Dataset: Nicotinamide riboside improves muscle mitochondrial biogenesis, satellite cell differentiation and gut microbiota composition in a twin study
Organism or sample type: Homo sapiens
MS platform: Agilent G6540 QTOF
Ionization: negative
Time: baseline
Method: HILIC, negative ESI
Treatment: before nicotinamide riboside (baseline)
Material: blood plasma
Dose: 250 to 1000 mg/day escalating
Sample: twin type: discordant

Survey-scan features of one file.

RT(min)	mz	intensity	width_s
0.44	679.153	1.5e4	2
0.44	743.165	1.2e4	2
0.44	615.139	1.2e4	2
0.44	551.128	8.3e3	2
0.44	509.116	8.0e3	2
0.44	466.994	1.9e3	8
0.44	242.988	1.6e3	12
0.44	476.993	1.6e3	34
0.44	661.005	1.4e3	16
0.44	671.007	1.3e3	6
0.45	583.256	5.7e4	2
0.45	573.452	3.2e4	2
0.45	575.467	3.1e4	2
0.45	259.000	2.7e3	5
0.45	384.995	1.9e3	12
0.45	368.998	1.9e3	4
0.45	667.003	1.9e3	10
0.45	464.999	1.8e3	7
0.45	426.992	1.8e3	13
0.45	130.993	1.7e3	7
0.45	490.997	1.7e3	21
0.45	352.993	1.7e3	12
0.45	613.002	1.6e3	20
0.45	420.998	1.5e3	36
0.45	291.000	1.5e3	7
0.45	502.994	1.5e3	12
0.45	320.994	1.5e3	23
0.45	364.994	1.5e3	18
0.45	525.000	1.4e3	12
0.45	486.997	1.4e3	35
0.45	575.002	1.4e3	33
0.45	703.006	1.4e3	6
0.45	570.999	1.4e3	37
0.45	687.003	1.4e3	9
0.45	623.000	1.3e3	43
0.45	721.003	1.3e3	27
0.45	629.002	1.3e3	29
0.46	593.478	5.4e4	2
0.46	595.493	3.0e4	2
0.46	591.463	1.7e4	2
0.46	537.416	6.3e3	2
0.46	519.405	5.8e3	2
0.46	226.994	2.6e3	5
0.46	336.991	2.3e3	12
0.46	516.998	2.0e3	28
0.46	400.997	1.9e3	14
0.46	432.997	1.8e3	11
0.46	334.996	1.8e3	10
0.46	373.001	1.8e3	13
0.46	497.000	1.7e3	13
0.46	529.001	1.7e3	16
0.46	447.000	1.7e3	10
0.46	342.991	1.6e3	31
0.46	480.998	1.6e3	46
0.46	378.999	1.6e3	16
0.46	414.998	1.6e3	21
0.46	566.998	1.6e3	15
0.46	563.000	1.6e3	20
0.46	691.003	1.5e3	9
0.46	513.005	1.5e3	6
0.46	583.000	1.5e3	34
0.46	402.996	1.5e3	17
0.46	653.000	1.5e3	13
0.46	537.001	1.5e3	35
0.46	727.006	1.5e3	9
0.46	398.998	1.5e3	13
0.46	316.994	1.4e3	10
0.46	410.998	1.4e3	8
0.46	723.008	1.4e3	7
0.46	763.005	1.4e3	23
0.46	176.999	1.4e3	4
0.47	162.983	3.2e3	9
0.47	244.988	3.2e3	7
0.47	276.993	3.0e3	8
0.47	376.990	2.4e3	12
0.47	416.997	2.3e3	9
0.47	293.176	2.3e3	5
0.47	423.002	1.9e3	37
0.47	466.998	1.9e3	20
0.47	499.002	1.9e3	10
0.47	488.998	1.9e3	10
0.47	534.996	1.8e3	15
0.47	366.999	1.8e3	6
0.47	180.990	1.8e3	4
0.47	460.999	1.8e3	11
0.47	713.003	1.8e3	28
0.47	549.000	1.8e3	32
0.47	500.995	1.8e3	17
0.47	541.000	1.8e3	7
0.47	494.997	1.8e3	10
0.47	330.996	1.8e3	7
0.47	533.000	1.8e3	21
0.47	230.988	1.7e3	10
0.47	118.993	1.7e3	7
0.47	590.998	1.7e3	12
0.47	515.001	1.7e3	25
0.47	506.995	1.7e3	31
0.47	318.991	1.7e3	6
0.47	470.995	1.6e3	15
0.47	609.002	1.6e3	13
0.47	286.989	1.6e3	4
0.47	530.998	1.6e3	6
0.47	605.002	1.6e3	18
0.47	383.000	1.6e3	7
0.47	518.997	1.6e3	7
0.47	212.994	1.6e3	9
0.47	448.994	1.5e3	13
0.47	521.000	1.5e3	28
0.47	371.002	1.5e3	7
0.47	536.997	1.5e3	10
0.47	304.992	1.5e3	4
0.47	627.002	1.5e3	19
0.47	602.997	1.5e3	25
0.47	360.994	1.4e3	7
0.47	322.996	1.4e3	5
0.47	392.989	1.4e3	17
0.47	695.001	1.4e3	28
0.47	558.994	1.4e3	26
0.47	553.001	1.4e3	10
0.47	655.002	1.4e3	29
0.47	240.994	1.4e3	21
0.47	705.003	1.4e3	38
0.47	657.008	1.4e3	3
0.47	192.990	1.4e3	6
0.47	751.008	1.3e3	18
0.47	895.000	1.3e3	6
0.47	576.999	1.3e3	13
0.48	308.998	2.6e3	10
0.48	341.000	2.4e3	9
0.48	450.996	2.3e3	6
0.48	580.999	2.1e3	26
0.48	374.992	2.1e3	35
0.48	462.994	2.0e3	7
0.48	394.989	1.9e3	28
0.48	412.992	1.9e3	6
0.48	546.999	1.9e3	20
0.48	484.998	1.8e3	25
0.48	434.997	1.8e3	9
0.48	354.992	1.8e3	23
0.48	579.000	1.7e3	27
0.48	589.001	1.7e3	6
0.48	386.996	1.7e3	10
0.48	228.991	1.7e3	6
0.48	741.008	1.7e3	14
0.48	526.998	1.7e3	11
0.48	346.994	1.6e3	11
0.48	388.995	1.6e3	44
0.48	454.998	1.6e3	36
0.48	442.994	1.5e3	32
0.48	508.995	1.5e3	21
0.48	288.997	1.5e3	7
0.48	600.998	1.5e3	32
0.48	478.999	1.5e3	26
0.48	424.994	1.5e3	9
0.48	362.993	1.5e3	15
0.48	436.999	1.5e3	12
0.48	647.003	1.4e3	50
0.48	428.999	1.4e3	6
0.48	621.000	1.4e3	24
0.48	284.995	1.4e3	9
0.48	559.002	1.3e3	11
0.48	410.993	1.3e3	11
0.49	418.994	1.9e3	29
0.49	468.999	1.8e3	7
0.49	404.998	1.6e3	9
0.49	672.999	1.5e3	37
0.49	743.002	1.4e3	14
0.49	809.007	1.3e3	23
0.49	492.997	1.3e3	3
0.50	465.305	3.3e3	2
0.50	338.996	1.4e3	28
0.50	648.999	1.4e3	34
0.50	731.002	1.3e3	20
0.51	213.023	7.8e3	2
0.51	203.001	2.1e3	3
0.51	729.004	1.5e3	33
0.51	292.988	1.3e3	37
0.54	187.007	9.6e4	2
0.54	419.059	5.5e3	2
0.54	396.997	2.4e3	10
0.55	172.991	7.1e3	2
0.56	239.093	4.5e3	2
0.57	699.003	1.5e3	32
0.57	368.991	1.4e3	13
0.58	367.159	1.3e4	2
0.59	178.881	4.9e3	5
0.59	180.878	2.9e3	5
0.60	226.017	1.9e3	2
0.60	314.995	1.3e3	5
0.63	212.003	1.5e4	2
0.63	669.007	1.3e3	6
0.65	878.590	7.3e3	2
0.65	838.593	3.1e3	2
0.65	428.996	1.5e3	28
0.65	661.002	1.3e3	28
0.66	850.560	2.3e4	2
0.66	854.588	8.6e3	2
0.66	341.001	2.5e3	6
0.66	336.992	1.6e3	12
0.66	444.994	1.4e3	27
0.66	404.998	1.4e3	10
0.66	552.996	1.4e3	29
0.66	654.999	1.4e3	26
0.66	550.999	1.4e3	16
0.66	378.999	1.3e3	5
0.67	826.560	2.0e4	2
0.67	824.544	4.1e3	2
0.67	356.996	1.9e3	18
0.67	383.000	1.5e3	8
0.67	400.992	1.5e3	17
0.67	588.999	1.4e3	21
0.67	610.999	1.3e3	18
0.67	342.988	1.3e3	15
0.68	828.574	1.3e4	2
0.68	830.590	1.2e4	2
0.68	294.986	2.4e3	12
0.68	368.994	2.0e3	12
0.68	426.992	1.9e3	14
0.68	373.005	1.9e3	4
0.68	302.990	1.5e3	13
0.68	290.999	1.4e3	9
0.68	514.999	1.3e3	16
0.69	802.560	4.7e4	2
0.69	800.545	3.2e3	2
0.69	471.002	1.6e3	3
0.69	350.995	1.5e3	10
0.69	400.998	1.4e3	15
0.69	380.995	1.3e3	10
0.70	402.997	1.9e3	14
0.70	318.989	1.7e3	24
0.70	362.992	1.3e3	6
0.71	286.992	1.8e3	7
0.71	344.990	1.6e3	7
0.71	587.006	1.4e3	4
0.73	762.505	1.9e3	2
0.77	103.040	3.2e3	2
0.77	376.992	1.5e3	5
0.77	458.995	1.3e3	7
0.88	296.997	1.4e3	18
0.93	129.056	1.1e4	4
0.93	350.991	1.5e3	17
0.96	747.564	4.6e3	7
0.96	296.997	1.3e3	11
0.98	764.554	6.0e3	4
0.98	762.539	4.2e3	3
0.98	61.989	1.4e3	3
1.00	748.568	1.7e3	7
1.01	745.550	2.1e3	7
1.02	559.000	1.4e3	14
1.03	162.983	4.8e3	4
1.03	719.532	3.2e3	3
1.03	259.001	2.9e3	3
1.03	226.994	2.6e3	2
1.03	294.987	2.3e3	11
1.03	458.993	2.1e3	17
1.03	356.994	2.0e3	29
1.03	374.993	1.9e3	28
1.03	254.989	1.9e3	4
1.03	386.993	1.9e3	9
1.03	376.990	1.7e3	19
1.03	466.996	1.7e3	9
1.03	384.993	1.7e3	34
1.03	436.998	1.7e3	6
1.03	423.004	1.7e3	7
1.03	490.996	1.6e3	12
1.03	568.999	1.6e3	17
1.03	494.995	1.6e3	15
1.03	403.000	1.6e3	4
1.03	322.996	1.6e3	21
1.03	460.994	1.5e3	13
1.03	230.988	1.5e3	6
1.03	540.997	1.5e3	4
1.03	367.000	1.5e3	4
1.03	476.997	1.5e3	4
1.03	502.997	1.4e3	30
1.03	592.998	1.4e3	23
1.03	616.998	1.4e3	18
1.03	192.990	1.4e3	6
1.03	414.998	1.4e3	10
1.03	493.004	1.4e3	4
1.03	410.993	1.4e3	12
1.03	544.994	1.3e3	9
1.03	262.994	1.3e3	6
1.03	474.994	1.3e3	13
1.04	112.986	6.6e4	4
1.04	178.051	6.3e4	2
1.04	103.040	1.6e4	3
1.04	68.996	1.3e4	4
1.04	144.992	4.5e3	4
1.04	129.055	3.4e3	2
1.04	276.993	3.2e3	5
1.04	244.987	3.2e3	5
1.04	308.998	2.7e3	6
1.04	332.997	2.0e3	6
1.04	341.001	2.0e3	7
1.04	416.996	2.0e3	9
1.04	293.177	1.9e3	4
1.04	130.993	1.9e3	4
1.04	118.993	1.9e3	4
1.04	531.003	1.9e3	4
1.04	400.997	1.9e3	6
1.04	344.989	1.9e3	7
1.04	284.996	1.8e3	5
1.04	572.998	1.8e3	6
1.04	374.989	1.8e3	11
1.04	446.997	1.8e3	7
1.04	336.993	1.8e3	13
1.04	324.992	1.7e3	27
1.04	468.995	1.7e3	23
1.04	354.995	1.7e3	10
1.04	334.997	1.7e3	4
1.04	424.993	1.7e3	16
1.04	368.995	1.6e3	6
1.04	472.999	1.6e3	13
1.04	346.995	1.6e3	29
1.04	450.996	1.6e3	18
1.04	532.999	1.6e3	13
1.04	498.998	1.6e3	41
1.04	302.991	1.6e3	5
1.04	394.992	1.6e3	9
1.04	438.997	1.5e3	9
1.04	464.998	1.5e3	29
1.04	312.991	1.5e3	5
1.04	430.998	1.5e3	16
1.04	449.000	1.5e3	35
1.04	877.010	1.5e3	7
1.04	372.997	1.4e3	15
1.04	497.000	1.4e3	10
1.04	634.998	1.4e3	10
1.04	510.998	1.4e3	39
1.04	406.995	1.4e3	17
1.04	398.999	1.4e3	13
1.04	316.993	1.4e3	27
1.04	515.002	1.4e3	14
1.04	538.998	1.4e3	42
1.04	633.000	1.4e3	56
1.04	274.995	1.4e3	7
1.04	168.990	1.4e3	7
1.04	543.001	1.3e3	19
1.04	615.001	1.3e3	23
1.04	482.998	1.3e3	12
1.04	370.995	1.3e3	15
1.04	342.990	1.3e3	20
1.04	587.001	1.3e3	15
1.04	463.001	1.3e3	11
1.04	513.000	1.3e3	24
1.04	566.999	1.3e3	40
1.04	242.988	1.3e3	4
1.04	613.000	1.3e3	34
1.05	448.306	1.2e4	4
1.05	244.988	2.6e3	17
1.05	605.001	1.7e3	5
1.05	306.999	1.7e3	15
1.05	555.001	1.6e3	27
1.05	516.998	1.5e3	12
1.05	520.996	1.5e3	21
1.05	548.999	1.5e3	20
1.05	352.992	1.5e3	11
1.05	585.000	1.5e3	10
1.05	654.997	1.5e3	26
1.05	291.002	1.5e3	3
1.05	715.008	1.4e3	7
1.05	466.998	1.4e3	21
1.05	426.995	1.4e3	12
1.05	394.989	1.3e3	54
1.06	226.990	2.4e3	4
1.06	452.996	1.4e3	66
1.07	418.994	1.4e3	22
1.10	115.040	4.4e3	3
1.14	636.349	1.7e3	4
1.14	588.331	1.5e3	4
1.15	568.361	5.4e3	4
1.15	524.334	1.5e3	4
1.16	634.334	1.5e3	4
1.17	566.345	5.4e3	4
1.17	358.996	1.9e3	68
1.18	117.020	1.6e3	2
1.18	510.251	1.4e3	3
1.19	226.994	1.6e3	10
1.19	396.995	1.5e3	21
1.19	565.001	1.3e3	26
1.20	564.331	6.7e3	4
1.21	530.303	1.8e3	4
1.22	540.331	1.5e4	4
1.22	608.316	2.5e3	4
1.24	612.331	3.1e3	4
1.25	588.331	5.0e3	4
1.26	590.344	2.3e3	3
1.26	484.997	1.4e3	57
1.27	568.362	2.3e4	4
1.27	636.349	2.4e3	4
1.27	1091.726	2.3e3	3
1.27	540.997	1.4e3	25
1.28	1089.710	2.7e3	3
1.29	566.346	2.2e4	4
1.29	634.333	1.9e3	4
1.30	1087.693	2.3e3	2
1.30	556.319	1.4e3	2
1.31	1085.677	1.9e3	3
1.31	418.993	1.4e3	56
